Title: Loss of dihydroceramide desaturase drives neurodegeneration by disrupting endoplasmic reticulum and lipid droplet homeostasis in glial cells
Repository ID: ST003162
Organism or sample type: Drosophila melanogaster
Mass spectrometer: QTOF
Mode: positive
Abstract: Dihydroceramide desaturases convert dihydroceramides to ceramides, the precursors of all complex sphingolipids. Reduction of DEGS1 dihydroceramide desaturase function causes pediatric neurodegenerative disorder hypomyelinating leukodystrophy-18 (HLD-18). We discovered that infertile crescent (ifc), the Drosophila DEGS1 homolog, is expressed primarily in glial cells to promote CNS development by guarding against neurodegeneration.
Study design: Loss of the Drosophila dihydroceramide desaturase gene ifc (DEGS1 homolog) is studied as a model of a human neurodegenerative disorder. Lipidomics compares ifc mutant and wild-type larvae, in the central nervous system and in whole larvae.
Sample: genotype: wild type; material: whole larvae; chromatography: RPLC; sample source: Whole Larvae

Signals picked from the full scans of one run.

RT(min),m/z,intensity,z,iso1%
0.59,930.774,9.2e3,1,74
0.59,932.787,9.1e3,1,50
0.59,340.394,7.5e3,1,25
0.59,904.759,7.3e3,1,86
0.59,935.731,7.3e3,1,59
0.59,937.742,6.7e3,1,52
0.59,960.750,6.4e3,1,63
0.59,946.771,5.9e3,1,57
0.59,909.715,5.8e3,1,63
0.59,958.736,5.4e3,1,70
0.59,944.754,5.2e3,1,71
0.59,911.729,4.8e3,1,60
0.59,951.720,4.8e3,1,56
0.59,933.717,4.6e3,1,86
0.59,928.752,4.5e3,1,84
0.59,965.702,4.5e3,1,62
0.59,916.790,4.4e3,1,69
0.59,921.748,4.2e3,1,68
0.59,949.707,4.0e3,1,66
0.59,925.704,4.0e3,1,72
0.59,902.813,3.8e3,1,66
0.59,963.687,3.8e3,1,58
0.59,932.717,3.6e3,-,-
0.59,939.753,3.6e3,-,-
0.59,895.735,3.6e3,1,54
0.59,920.747,3.3e3,-,-
0.59,953.731,3.2e3,1,81
0.59,967.715,3.1e3,-,-
0.59,923.694,3.1e3,-,-
0.59,923.758,3.0e3,-,-
0.59,902.740,3.0e3,1,79
0.59,942.733,3.0e3,1,71
0.59,939.686,2.8e3,-,-
0.59,1014.864,2.8e3,-,-
0.59,919.738,2.7e3,-,-
0.59,956.727,2.6e3,-,-
0.59,878.738,2.6e3,1,33
0.59,822.642,2.5e3,-,-
0.59,981.692,2.5e3,1,57
0.59,919.811,2.4e3,1,56
0.59,175.120,2.4e3,-,-
0.59,959.799,2.3e3,-,-
0.59,974.840,2.2e3,-,-
0.59,947.693,2.1e3,1,94
0.59,883.700,2.1e3,1,59
0.59,979.677,2.1e3,-,-
0.59,766.652,2.1e3,-,-
0.59,963.766,2.1e3,1,80
0.59,908.701,1.9e3,-,-
0.59,976.745,1.9e3,-,-
0.59,893.720,1.9e3,-,-
0.59,891.780,1.9e3,-,-
0.59,792.664,1.9e3,-,-
0.59,974.730,1.9e3,-,-
0.59,990.860,1.9e3,1,55
0.59,989.855,1.8e3,-,-
0.59,1044.838,1.8e3,-,-
0.59,793.667,1.8e3,-,-
0.59,881.757,1.7e3,-,-
0.59,806.645,1.7e3,-,-
0.59,917.717,1.6e3,-,-
0.59,829.607,1.6e3,-,-
0.59,1030.849,1.6e3,-,-
0.59,877.801,1.6e3,-,-
0.59,1028.838,1.5e3,-,-
0.59,787.600,1.5e3,-,-
0.59,782.643,1.5e3,-,-
0.59,925.776,1.5e3,-,-
0.59,229.097,4.7e3,-,-
0.59,156.077,3.2e3,-,-
0.59,242.119,3.1e3,-,-
0.59,242.917,2.6e3,-,-
0.59,440.862,2.3e3,-,-
0.59,108.044,1.9e3,-,-
0.60,84.960,2.5e3,-,-
0.60,142.118,2.1e3,-,-
0.60,968.751,1.9e3,-,-
0.60,110.070,1.9e3,-,-
0.62,220.935,5.8e3,-,-
0.63,60.081,7.4e3,-,-
0.63,418.880,3.8e3,-,-
0.64,228.090,3.7e3,-,-
0.65,155.129,4.0e3,-,-
0.66,616.825,2.2e3,-,-
0.68,85.101,8.2e3,-,-
0.68,572.862,6.5e3,-,-
0.68,1100.753,1.9e3,-,-
0.68,588.830,1.8e3,-,-
0.68,138.092,1.7e3,-,-
0.69,368.261,3.1e3,-,-
0.69,122.097,1.9e3,-,-
0.70,136.112,1.5e3,-,-
0.73,550.880,7.6e3,-,-
0.74,332.331,1.7e3,-,-
0.75,266.244,3.1e3,-,-
0.76,594.844,4.0e3,-,-
0.76,131.163,1.5e3,-,-
0.78,453.229,3.5e3,-,-
0.78,370.261,2.1e3,-,-
0.78,88.087,1.6e3,-,-
0.78,610.811,1.6e3,-,-
0.79,104.135,5.9e3,-,-
0.79,83.911,4.7e3,-,-
0.79,770.807,3.8e3,-,-
0.79,397.379,1.9e3,1,37
0.79,153.139,1.6e3,-,-
0.79,341.226,1.6e3,-,-
0.81,100.112,4.6e3,-,-
0.81,127.073,4.4e3,-,-
0.81,144.982,2.3e3,-,-
0.82,355.242,6.9e3,1,25
0.83,241.222,2.5e3,-,-
0.84,395.256,3.7e3,-,-
0.84,439.213,2.6e3,-,-
0.84,112.087,1.5e3,-,-
0.84,726.844,3.5e3,-,-
0.84,317.241,1.7e3,-,-
0.85,343.258,2.5e3,-,-
0.86,97.076,2.9e3,-,-
0.87,792.788,2.4e3,-,-
0.87,113.070,1.5e3,-,-
0.88,85.076,2.8e3,-,-
0.88,85.051,1.5e3,-,-
0.89,135.084,1.9e3,-,-
0.90,114.091,2.1e3,-,-
0.90,139.123,1.7e3,-,-
0.91,86.098,2.8e3,-,-
0.92,105.954,6.2e3,-,-
0.92,504.353,2.0e3,1,42
0.93,123.091,2.0e3,-,-
0.93,369.257,9.5e3,-,-
0.94,374.917,7.6e3,-,-
0.94,85.910,1.8e3,-,-
0.94,437.098,1.7e3,-,-
0.95,125.107,2.3e3,-,-
0.95,764.793,1.5e3,-,-
0.96,239.225,6.6e3,-,-
0.96,396.899,6.4e3,-,-
0.96,381.241,2.9e3,1,26
0.96,225.210,2.7e3,-,-
0.97,131.962,2.1e3,-,-
0.97,214.920,1.8e3,-,-
0.97,111.091,1.6e3,-,-
0.98,412.866,2.0e3,-,-
0.98,354.245,1.9e3,-,-
0.98,566.847,1.6e3,-,-
0.98,748.826,5.5e3,-,-
0.99,528.899,3.6e3,-,-
0.99,434.848,1.7e3,-,-
0.99,390.883,1.7e3,-,-
1.00,786.775,1.7e3,-,-
1.01,88.086,1.5e3,-,-
1.02,1157.507,2.5e3,-,-
1.03,1386.310,1.1e4,-,-
1.03,1260.283,1.0e4,-,-
1.03,1262.462,5.4e3,-,-
1.03,1262.733,4.2e3,-,-
1.03,924.789,3.9e3,-,-
1.03,985.714,3.8e3,3,93
1.03,1262.188,3.7e3,-,-
1.03,1155.675,3.5e3,-,-
1.03,867.981,3.0e3,-,-
1.03,1388.807,2.9e3,-,-
1.03,1388.411,2.7e3,-,-
1.03,1157.340,2.5e3,-,-
1.03,1233.555,2.3e3,-,-
1.03,983.375,1.1e4,-,-
1.03,1386.406,1.1e4,-,-
1.03,158.961,9.2e3,-,-
1.03,1260.827,8.6e3,-,-
1.03,922.101,8.0e3,-,-
1.03,1386.212,7.5e3,2,113
1.03,1260.912,7.1e3,-,-
1.03,1056.116,6.4e3,-,-
1.03,1136.357,6.0e3,1,113
1.03,983.776,5.8e3,-,-
1.03,1261.011,5.4e3,1,40
1.03,1262.371,5.3e3,-,-
1.03,984.643,5.0e3,3,99
1.03,1386.108,4.9e3,2,209
1.03,985.042,4.9e3,1,73
1.03,1540.454,4.5e3,-,-
1.03,1231.972,3.8e3,-,-
1.03,1054.115,3.5e3,-,-
1.03,867.860,3.5e3,-,-
1.03,1262.828,3.4e3,-,-
1.03,1138.816,3.3e3,-,-
1.03,1155.758,3.2e3,-,-
1.03,1240.727,3.1e3,-,-
1.03,1540.784,3.1e3,-,-
1.03,1240.910,2.9e3,-,-
1.03,1056.757,2.9e3,-,-
1.03,1364.696,2.6e3,-,-
1.03,1364.603,2.5e3,-,-
1.03,986.506,2.2e3,-,-
1.04,1053.474,9.1e3,2,69
1.04,1134.586,8.3e3,-,-
1.04,1136.050,8.2e3,-,-
1.04,1260.190,8.0e3,-,-
1.04,1134.816,7.4e3,1,91
1.04,1135.972,7.0e3,1,54
1.04,922.224,6.8e3,1,53
1.04,1137.510,6.5e3,1,58
1.04,1134.891,6.2e3,1,112
1.04,1136.281,6.2e3,-,-
1.04,1386.809,6.2e3,-,-
1.04,1137.435,5.9e3,1,59
1.04,1134.431,5.5e3,-,-
1.04,1262.642,5.5e3,-,-
1.04,1134.969,5.5e3,-,-
1.04,1262.551,5.3e3,-,-
1.04,1230.720,5.1e3,-,-
1.04,1134.355,5.0e3,-,-
1.04,1229.136,4.9e3,-,-
1.04,1260.093,4.8e3,1,69
1.04,1230.795,4.7e3,1,70
1.04,1540.569,4.5e3,-,-
1.04,1053.325,4.2e3,-,-
1.04,1155.506,4.1e3,-,-
1.04,1232.302,3.9e3,1,81
1.04,1155.427,3.7e3,-,-
1.04,985.108,3.7e3,-,-
1.04,867.920,3.5e3,-,-
1.04,1228.970,3.5e3,-,-
1.04,985.578,3.3e3,3,148
1.04,1247.092,3.3e3,-,-
1.04,985.174,3.2e3,-,-
1.04,1055.540,3.2e3,2,201
1.04,1055.470,3.2e3,2,183
1.04,1137.894,3.1e3,-,-
1.04,1240.544,3.1e3,-,-
1.04,1276.639,3.0e3,-,-
1.04,1262.912,2.9e3,-,-
1.04,1054.188,2.9e3,-,-
1.04,1386.009,2.8e3,1,122
1.04,1276.552,2.3e3,-,-
1.04,1155.838,2.3e3,-,-
1.04,1344.146,2.3e3,-,-
1.04,1247.363,2.2e3,-,-
1.04,1371.905,2.2e3,-,-
1.04,170.118,2.0e3,-,-
1.05,1386.509,1.1e4,-,-
1.05,1134.511,8.9e3,-,-
1.05,1134.740,8.6e3,-,-
1.05,1054.975,7.9e3,1,73
1.05,1055.044,7.7e3,1,84
1.05,1054.903,7.6e3,1,62
1.05,983.707,7.6e3,1,84
1.05,983.308,7.6e3,3,135
1.05,1055.258,6.8e3,1,80
1.05,1053.398,6.6e3,2,125
1.05,1136.200,6.5e3,-,-
1.05,1056.333,6.2e3,-,-
1.05,983.241,6.2e3,3,196
1.05,984.774,6.0e3,1,85
1.05,922.285,6.0e3,-,-
1.05,1137.663,6.0e3,1,66
1.05,1056.403,5.8e3,-,-
1.05,983.840,5.3e3,1,99
1.05,1137.587,5.2e3,1,101
1.05,1230.543,5.2e3,-,-
1.05,1137.740,4.6e3,1,104
1.05,1054.043,4.3e3,2,73
1.05,1240.637,4.3e3,-,-
1.05,1232.055,4.1e3,-,-
1.05,1540.229,3.8e3,-,-
1.05,1155.590,3.8e3,-,-
1.05,1540.675,3.7e3,-,-
1.05,1136.511,3.6e3,-,-
1.05,1135.043,3.4e3,-,-
1.05,1342.329,3.2e3,-,-
1.05,1139.196,3.1e3,-,-
1.05,923.418,3.0e3,-,-
1.05,1229.386,2.9e3,-,-
1.05,1344.055,2.6e3,-,-
1.05,1232.384,2.6e3,1,113
1.05,1540.892,2.2e3,-,-
1.05,1229.467,2.1e3,-,-
1.05,1345.788,1.9e3,-,-
1.06,983.442,1.1e4,-,-
1.06,1134.663,1.0e4,-,-
1.06,922.163,8.1e3,-,-
1.06,1055.185,7.9e3,1,83
1.06,1136.127,7.7e3,-,-
1.06,984.909,5.5e3,1,89
1.06,1056.616,5.4e3,-,-
1.06,1386.903,4.8e3,-,-
1.06,922.352,4.6e3,-,-
1.06,1540.344,4.3e3,-,-
1.06,1231.891,4.3e3,-,-
1.06,1262.281,4.3e3,-,-
1.06,1232.134,4.2e3,-,-
1.06,923.474,4.2e3,-,-
1.06,1229.050,4.1e3,-,-
1.06,1056.687,3.4e3,-,-
1.06,1540.119,3.3e3,-,-
1.06,1342.423,3.2e3,-,-
1.06,1343.876,3.2e3,-,-
1.06,1343.785,3.0e3,-,-
1.06,1139.140,2.9e3,-,-
1.06,1138.281,2.7e3,-,-
1.06,1343.695,2.5e3,-,-
1.06,1342.593,2.5e3,-,-
1.06,1344.326,2.3e3,-,-
1.07,1053.830,1.0e4,1,76
1.07,1137.350,6.0e3,-,-
1.07,1136.435,5.2e3,-,-
1.07,1057.759,4.8e3,-,-
1.07,1137.817,4.0e3,-,-
1.07,1137.047,4.0e3,-,-
1.07,1054.615,4.0e3,2,199
1.07,1229.300,3.6e3,1,97
1.07,1240.817,3.2e3,-,-
1.07,1018.701,3.0e3,-,-
1.07,1139.356,2.9e3,-,-
1.07,1247.635,2.8e3,-,-
1.07,1118.651,2.7e3,-,-
1.07,1342.512,2.7e3,-,-
1.07,1057.902,2.7e3,-,-
1.07,1021.354,2.6e3,-,-
1.08,1118.057,9.7e3,-,-
1.08,1118.357,7.7e3,-,-
1.08,1324.197,6.9e3,-,-
1.08,1162.810,6.5e3,-,-
1.08,1230.974,6.0e3,-,-
1.08,1135.744,5.5e3,-,-
1.08,1242.062,4.9e3,-,-
1.08,1123.789,4.5e3,-,-
1.08,1120.579,4.4e3,-,-
1.08,1123.692,4.3e3,-,-
1.08,1138.894,4.3e3,-,-
1.08,1057.469,4.1e3,2,75
1.08,1231.201,3.9e3,1,100
1.08,1233.640,3.9e3,-,-
1.08,1018.417,3.6e3,-,-
1.08,1138.973,3.6e3,-,-
1.08,1021.626,3.3e3,-,-
1.08,1236.197,3.2e3,3,115
1.08,1123.889,3.2e3,-,-
1.08,1236.303,3.0e3,3,119
1.08,1167.929,3.0e3,-,-
1.08,1232.545,2.9e3,1,121
1.08,868.924,2.9e3,-,-
1.08,1159.057,2.6e3,-,-
1.08,923.099,2.4e3,-,-
1.08,1232.637,2.3e3,-,-
1.08,1016.780,8.6e3,-,-
1.08,1328.641,8.0e3,-,-
1.08,1324.067,7.3e3,-,-
1.08,1009.802,7.2e3,-,-
1.08,1009.984,6.3e3,-,-
1.08,1059.355,5.6e3,-,-
1.08,1033.054,5.6e3,3,123
1.08,1234.643,5.3e3,-,-
1.08,1033.500,5.1e3,-,-
1.08,1165.057,5.1e3,-,-
1.08,1176.506,5.1e3,3,214
1.08,1327.782,5.1e3,-,-
1.08,1331.059,4.7e3,-,-
1.08,1123.589,4.5e3,-,-
1.08,1233.759,4.4e3,3,226
1.08,1200.376,4.3e3,-,-
1.08,1158.432,4.3e3,2,85
1.08,1388.101,4.2e3,2,111
1.08,1120.468,4.1e3,-,-
1.08,1110.382,4.0e3,1,99
1.08,1158.809,3.9e3,-,-
1.08,1108.180,3.8e3,-,-
1.08,1164.807,3.7e3,-,-
1.08,1120.684,3.7e3,-,-
1.08,1057.344,3.6e3,-,-
1.08,1167.803,3.5e3,-,-
1.08,1123.488,3.5e3,-,-
1.08,1248.438,3.5e3,-,-
1.08,1165.431,3.4e3,-,-
1.08,1018.600,3.4e3,-,-
1.08,1009.619,3.3e3,-,-
1.08,1371.711,3.3e3,-,-
1.08,931.964,3.2e3,-,-
1.08,1244.970,3.0e3,-,-
1.08,1248.209,3.0e3,-,-
1.08,1326.818,2.7e3,-,-
1.09,1016.598,1.1e4,-,-
1.09,1118.257,1.1e4,-,-
1.09,1110.981,9.3e3,-,-
1.09,1323.939,7.7e3,-,-
1.09,1233.869,7.6e3,3,129
1.09,1161.934,7.2e3,2,215
1.09,1033.164,7.0e3,-,-
1.09,1230.752,6.5e3,-,-
1.09,1230.871,6.2e3,-,-
1.09,1107.777,6.2e3,-,-
1.09,1059.156,5.9e3,2,72
1.09,1010.074,5.1e3,-,-
1.09,1009.710,4.9e3,-,-
1.09,1324.328,4.8e3,-,-
1.09,1032.944,4.3e3,3,162
1.09,1175.173,4.3e3,-,-
1.09,1549.576,3.9e3,-,-
1.09,1161.809,3.9e3,-,-
